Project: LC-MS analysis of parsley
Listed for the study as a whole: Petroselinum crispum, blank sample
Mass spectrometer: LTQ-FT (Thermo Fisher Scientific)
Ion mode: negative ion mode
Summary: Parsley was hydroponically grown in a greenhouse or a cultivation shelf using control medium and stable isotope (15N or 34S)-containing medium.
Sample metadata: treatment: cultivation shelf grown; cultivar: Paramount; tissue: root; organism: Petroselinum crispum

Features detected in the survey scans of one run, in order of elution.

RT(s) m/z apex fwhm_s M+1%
1269 550.1185 1.4e4 19 22
1271 747.0954 1.3e4 79 -
1272 517.7206 1.8e4 85 -
1272 723.2297 1.3e4 19 -
1274 843.1054 2.0e4 72 -
1274 962.2563 2.0e4 71 -
1274 964.8365 1.9e4 81 -
1274 562.9557 1.8e4 83 -
1274 614.7443 1.6e4 64 -
1274 561.1995 1.4e4 79 -
1274 967.4313 1.4e4 55 -
1274 1120.6267 1.4e4 73 -
1274 468.1617 1.3e4 29 37
1276 583.1156 2.8e4 22 -
1276 468.1813 1.6e4 28 -
1276 612.6508 1.5e4 64 -
1276 563.8379 1.4e4 70 -
1276 1124.1285 1.3e4 75 -
1277 635.1713 3.2e4 24 27
1277 437.1066 1.6e4 96 18
1279 198.9878 2.0e4 7 -
1279 959.6898 1.5e4 79 -
1281 544.1344 1.6e4 21 22
1283 808.3099 3.1e4 31 31
1284 198.9882 2.4e4 28 15
1286 552.1340 1.5e4 47 29
1288 592.0371 2.7e4 40 26
1288 437.0971 2.0e4 104 21
1291 577.0816 1.6e4 37 27
1293 375.1064 4.2e4 122 -
1293 429.1250 3.1e4 116 -
1293 541.1048 1.9e4 31 -
1296 377.1034 1.5e4 69 14
1298 485.1990 2.9e4 10 23
1298 485.0601 1.5e4 39 -
1302 725.2719 2.6e4 46 -
1307 469.0966 2.3e4 59 -
1310 402.1253 4.3e4 62 14
1328 526.1778 6.3e4 46 -
1335 527.1813 1.4e4 40 -
1362 459.1354 1.3e4 47 -
1381 415.1454 4.2e4 14 15
1389 287.0441 1.5e4 19 8
1420 369.1401 4.8e4 14 13
1420 785.2924 1.9e4 9 28
1420 253.0929 1.6e4 40 12
1420 498.1827 1.3e4 14 17
1427 459.1353 1.8e4 27 16
1438 526.1776 2.2e4 18 18
1453 253.0929 1.5e4 38 -
1458 455.1403 2.1e4 26 21
1463 685.1824 3.2e4 28 26
1469 469.1198 1.7e4 12 18
1484 480.0945 5.3e4 21 9
1484 481.0870 2.6e4 25 -
1484 647.2035 1.6e4 12 19
1487 501.1826 2.2e4 19 -
1487 473.1874 2.2e4 10 18
1489 669.2250 2.4e4 16 41
1489 437.1063 2.2e4 18 -
1489 539.1253 2.1e4 23 26
1489 727.2297 1.4e4 10 37
1489 545.2085 1.4e4 7 -
1490 473.1512 5.9e4 21 21
1490 385.1238 3.3e4 12 21
1490 1089.3859 3.3e4 12 128
1490 443.1406 1.9e4 19 -
1490 485.0602 1.5e4 23 -
1490 385.1209 1.4e4 16 -
1492 919.3158 4.9e4 14 87
1492 487.1669 3.4e4 14 15
1492 1120.6296 3.3e4 16 -
1492 947.8270 3.1e4 11 71
1492 715.2433 3.0e4 18 25
1492 748.6502 3.0e4 16 -
1492 1124.1286 2.8e4 16 -
1492 749.2480 2.6e4 12 50
1492 207.0876 2.6e4 14 -
1492 1127.6497 2.5e4 16 -
1492 1122.3764 2.3e4 16 -
1492 675.7546 2.2e4 16 -
1492 777.7573 1.9e4 12 65
1492 552.7777 1.7e4 14 -
1492 1381.8858 1.7e4 19 -
1492 485.1989 1.5e4 18 -
1492 518.8405 1.5e4 16 63
1492 545.1724 1.4e4 17 -
1492 674.4887 1.4e4 16 -
1492 385.1471 1.4e4 12 -
1492 671.9705 1.4e4 16 -
1494 457.1562 6.9e4 18 19
1494 1247.4807 4.9e4 9 110
1494 962.2571 4.7e4 16 -
1494 964.8357 4.7e4 16 -
1494 517.7212 4.4e4 16 -
1494 429.1249 4.2e4 16 21
1494 750.2102 4.1e4 16 -
1494 843.1056 4.1e4 16 -
1494 424.1460 3.9e4 14 18
1494 967.4286 3.3e4 14 -
1494 747.0965 3.3e4 16 -
1494 519.2145 3.2e4 14 42
1494 561.2001 3.2e4 16 -
1494 679.2665 3.1e4 14 -
1494 673.2273 3.1e4 16 -
1494 563.8368 3.0e4 16 -
1494 1072.3167 2.9e4 11 -
1494 207.0868 2.4e4 14 -
1494 520.7165 2.3e4 16 -
1494 677.0254 2.3e4 16 -
1494 483.0741 2.3e4 14 -
1494 437.0971 2.1e4 21 -
1494 614.1939 2.0e4 12 -
1494 723.2311 2.0e4 9 -
1494 520.4656 2.0e4 16 46
1494 898.3188 1.9e4 16 62
1494 480.4951 1.8e4 16 -
1494 841.1357 1.8e4 16 -
1494 1343.9066 1.8e4 12 -
1494 966.1306 1.7e4 16 -
1494 839.1746 1.7e4 16 -
1494 560.7631 1.7e4 16 -
1494 517.3493 1.6e4 16 -
1494 1354.0149 1.6e4 12 -
1494 516.9776 1.5e4 16 65
1494 552.7717 1.5e4 16 -
1494 610.5730 1.4e4 18 -
1494 450.5069 1.4e4 18 -
1494 519.9646 1.3e4 12 -
1494 751.7765 1.3e4 12 -
1494 1259.4557 1.3e4 9 112
1494 789.6686 1.3e4 20 -
1494 518.0937 1.3e4 16 83
1494 1043.3626 1.3e4 11 -
1496 562.9551 4.7e4 16 -
1496 959.6918 3.9e4 16 -
1496 614.7435 3.6e4 16 -
1496 612.6511 3.2e4 16 -
1496 560.3265 2.9e4 16 -
1496 562.0761 2.5e4 16 -
1496 482.1036 2.2e4 14 -
1496 703.2244 2.1e4 14 -
1496 1125.8863 2.1e4 14 -
1496 481.1373 1.9e4 14 -
1496 517.9695 1.9e4 14 69
1496 690.9627 1.9e4 18 -
1496 1117.8961 1.9e4 11 87
1496 846.0777 1.7e4 16 85
1496 615.7948 1.6e4 16 -
1496 1348.9409 1.5e4 16 -
1496 561.6377 1.4e4 14 -
1496 520.3402 1.4e4 16 -
1496 481.7809 1.4e4 16 -
1496 385.1183 1.3e4 12 -
1496 1105.5207 1.3e4 12 -
1496 479.8546 1.3e4 17 -
1497 570.1499 4.1e4 14 31
1497 614.1804 1.9e4 21 -
1497 690.9504 1.8e4 21 -
1499 661.1834 5.3e4 11 24
1499 469.0966 3.0e4 23 17
1499 545.2090 2.8e4 11 -
1501 253.0931 1.7e4 25 -
1505 622.2212 1.6e4 11 24
1513 295.1033 2.5e4 33 11
1514 693.2454 2.0e4 18 30
1514 253.0929 1.5e4 39 -
1514 875.2671 1.4e4 14 35
1516 547.1880 5.8e4 16 21
1516 899.3244 1.3e4 12 32
1518 795.2768 4.8e4 19 34
1522 423.2611 6.9e4 13 21
1522 775.3978 3.0e4 11 44
1522 377.2556 3.0e4 13 17
1527 381.1302 2.3e4 13 20
1536 420.0967 5.5e4 14 17
1536 818.2384 1.3e4 11 33
1538 517.1772 1.4e4 14 22
1554 253.0929 1.4e4 11 -
1559 402.1252 2.2e4 17 14
1563 606.1609 4.5e4 20 23
1563 635.2402 1.5e4 12 40
1563 537.1459 1.4e4 24 22
1565 295.1033 3.9e4 12 14
1565 425.1298 3.1e4 18 15
1565 368.0986 3.0e4 28 18
1565 469.1197 2.6e4 18 21
1567 253.0929 1.4e4 18 -
1571 693.2455 1.5e4 11 25
1574 875.2670 5.3e4 8 39
1576 691.2295 1.5e4 12 26
1581 409.1713 3.4e4 26 17
1581 429.1612 1.5e4 22 20
1598 517.1771 2.9e4 18 17
1603 478.0592 2.4e4 20 21
1603 348.0758 1.8e4 18 13
1608 425.1297 2.1e4 10 18
1611 469.1196 1.9e4 12 17
1613 535.1665 2.4e4 20 26
1616 461.1298 6.0e4 17 18
1616 409.1712 5.4e4 15 17
1618 606.1608 5.3e4 12 22
1618 368.0985 3.6e4 20 18
1620 429.1611 2.8e4 14 16
1623 537.1458 2.2e4 12 18
1628 348.0758 1.4e4 13 14
1630 457.1560 2.1e4 30 16
1630 911.2886 1.5e4 15 42
1633 411.1506 3.9e4 22 19
1633 517.1772 3.2e4 13 18
1633 535.0808 1.3e4 20 18
1638 749.2350 2.5e4 17 29
1638 253.0929 1.3e4 66 -
1640 587.1826 3.2e4 15 24
1645 763.2141 1.9e4 13 31
1645 925.2676 1.5e4 14 34
1647 429.1613 1.4e4 13 17
1651 939.2470 6.5e4 15 36
1653 347.0983 7.3e4 26 13
1653 419.1195 1.4e4 24 22
1657 535.1667 1.3e4 13 22
1658 597.1131 2.5e4 19 23
1660 461.1300 5.7e4 10 17
1662 409.1715 4.8e4 14 20
1662 597.2036 2.5e4 14 19
1663 753.3039 1.3e4 12 -
1665 925.2679 1.6e4 9 -
1669 411.1507 2.7e4 13 -
1669 749.2360 1.7e4 9 30
1669 587.1828 1.5e4 9 34
1675 373.0445 3.2e4 30 14
1675 617.2086 1.3e4 20 31
1682 438.2246 1.3e4 13 -
1685 482.1881 7.2e4 14 22
1685 753.3037 4.0e4 9 37
1685 843.1055 2.3e4 16 -
1685 760.2093 2.2e4 13 30
1685 562.9549 1.9e4 16 -
1685 1124.1287 1.5e4 20 -
1685 561.2010 1.4e4 24 -
1685 748.6507 1.3e4 16 -
1687 487.1669 2.7e4 16 28
1687 573.2401 2.5e4 11 29
1687 542.2091 2.4e4 14 24
1687 519.2144 2.3e4 16 25
1687 964.8353 2.2e4 18 -
1687 517.7217 2.2e4 16 -
1687 790.3255 2.0e4 9 32
1687 962.2574 1.9e4 20 -
1687 562.0762 1.9e4 16 -
1687 516.9785 1.9e4 16 -
1687 614.7428 1.8e4 16 -
1687 750.2103 1.8e4 14 -
1687 1120.6309 1.6e4 20 -
1687 967.4273 1.6e4 18 -
1687 483.1123 1.6e4 16 -
1687 747.0978 1.5e4 16 -
1687 677.0244 1.5e4 16 -
1687 959.6933 1.5e4 18 -
1687 612.6513 1.4e4 20 -
1687 673.2277 1.4e4 14 -
1687 1127.6483 1.3e4 20 -
1687 518.4670 1.3e4 16 -
1687 939.2471 1.3e4 11 64
1687 861.2282 1.3e4 11 39
1687 675.7540 1.3e4 16 -
1687 542.2455 1.3e4 12 -
1688 425.1300 5.8e4 11 12
1688 597.2037 1.9e4 13 26
1688 381.0496 1.7e4 9 -
1688 587.1827 1.6e4 18 -
1688 485.1878 1.3e4 18 -
1690 825.3238 2.3e4 18 39
1693 489.1249 2.0e4 17 19
1695 409.1713 1.3e4 14 20
1697 381.0496 2.6e4 22 18
1697 419.1192 1.3e4 12 16
1699 301.0926 2.3e4 14 14
1708 597.1131 2.0e4 12 22
1708 595.1880 1.4e4 14 30
1710 433.1352 4.0e4 24 18
1710 429.1614 3.9e4 15 16
1710 496.1310 2.9e4 17 15
1710 409.0446 1.5e4 29 18
1713 361.1140 2.1e4 19 18
1715 366.2035 5.0e4 12 17
1715 380.1564 3.1e4 15 -
1715 609.2040 2.8e4 15 23
1715 320.1981 2.7e4 12 13
1715 633.2254 2.5e4 12 -
1715 475.1671 2.3e4 20 16
1718 674.2519 4.3e4 15 25
1718 339.0934 2.5e4 17 12
1718 640.0947 2.1e4 17 24
1718 422.1306 1.7e4 20 18
1718 935.1982 1.6e4 12 38
1718 908.3902 1.6e4 12 34
1720 295.1035 6.1e4 17 11
1720 625.1391 2.4e4 17 20
1720 635.2044 2.4e4 27 26
1720 749.2727 1.8e4 15 27
1723 765.2675 4.4e4 12 26
1723 356.0835 2.7e4 39 -
1723 455.1772 2.2e4 17 21
1725 471.1720 6.2e4 12 18
1725 373.0447 2.5e4 12 9
1725 489.1250 1.7e4 14 21
1727 768.1643 3.1e4 22 27
1730 655.2453 1.3e4 15 35
1735 380.1561 4.9e4 12 14
1737 674.2512 3.9e4 15 28
1739 633.2251 1.3e4 12 -
1742 609.2038 4.2e4 12 22
1742 361.1140 2.4e4 15 -
1744 645.2251 2.4e4 17 30
1744 339.0934 1.9e4 17 -
1744 625.1390 1.8e4 15 25
1744 611.0926 1.6e4 15 19
1744 749.2728 1.3e4 12 41
1747 433.1353 5.6e4 15 17
1747 381.0498 3.0e4 15 13
1747 724.2307 2.4e4 15 29
1747 640.0947 1.9e4 12 31
1747 600.2147 1.5e4 12 24
1749 353.1453 2.2e4 17 11
1749 763.2514 1.4e4 12 27
1752 496.1309 1.7e4 12 23
1752 657.2612 1.7e4 15 29
1754 469.1562 2.9e4 17 -
1754 416.1408 1.4e4 10 -
1757 614.2928 4.2e4 12 29
1757 320.1978 2.7e4 12 16
1759 366.2032 5.8e4 12 19
1759 383.1934 2.2e4 9 -
1764 513.0918 4.3e4 23 18
1764 351.1294 2.4e4 19 14
1771 381.1765 1.3e4 12 15
1771 549.1461 1.3e4 27 -
1773 409.1713 5.1e4 16 17
1773 476.1408 1.8e4 14 22
1773 582.2764 1.3e4 11 23
1777 469.1561 4.0e4 13 17
1777 537.0965 1.8e4 18 21
1780 218.1033 3.1e4 17 -
1784 863.2458 5.0e4 13 43
1784 494.1150 3.7e4 15 20
1784 565.1409 1.8e4 17 24
1784 467.0960 1.8e4 17 19
1784 560.1619 1.6e4 17 20
1788 741.2453 1.3e4 19 26
1790 541.2136 2.1e4 15 21
1790 309.1189 1.3e4 36 15
1795 218.1035 6.7e4 20 10
1795 498.2191 2.9e4 15 23
1799 727.1930 3.9e4 22 27
1804 425.1298 1.4e4 18 17
1804 857.2566 1.3e4 11 41
1806 863.2457 7.0e4 11 40
1806 218.1029 1.7e4 16 -
1806 560.1619 1.6e4 13 23
1808 494.1150 4.9e4 13 15
1808 711.2349 4.7e4 13 31
1808 513.0918 3.8e4 15 16
1808 467.0960 2.1e4 15 17
1808 480.0750 1.7e4 15 22
1808 565.1409 1.7e4 15 27
1810 375.1659 2.4e4 15 15
1813 279.1085 4.1e4 33 11
1819 433.0986 6.3e4 20 18
1823 395.1921 2.7e4 15 17
1825 563.1250 7.1e4 18 23
1825 517.1561 2.3e4 15 22
1830 523.2033 1.3e4 46 -
1832 513.1824 4.1e4 13 18
1834 392.0833 1.9e4 17 -
1834 511.0761 1.9e4 21 19
1838 823.3079 6.9e4 12 30
1838 643.1877 1.6e4 14 39
1840 887.3030 1.7e4 12 42
1846 433.0986 5.5e4 14 19
1848 509.1874 2.0e4 12 19
1848 517.1561 1.8e4 14 28
1850 563.1253 3.7e4 14 25
1850 597.2035 1.5e4 14 23
1854 873.2879 1.8e4 12 43
1856 511.0760 1.9e4 14 17
1856 462.1334 1.6e4 16 -
1858 839.3396 2.2e4 12 37
1858 458.1303 1.5e4 16 22
1860 757.2762 2.9e4 10 31
1860 643.1877 2.3e4 13 24
1860 427.1820 1.6e4 15 19
1865 359.0983 3.3e4 13 14
1867 351.1196 1.3e4 17 21
1869 531.1354 2.9e4 13 22
1869 379.1609 1.4e4 13 17
1872 439.1454 2.3e4 13 19
1876 447.1142 4.1e4 14 21
1883 537.1457 2.1e4 12 22
1888 437.1298 1.8e4 14 21
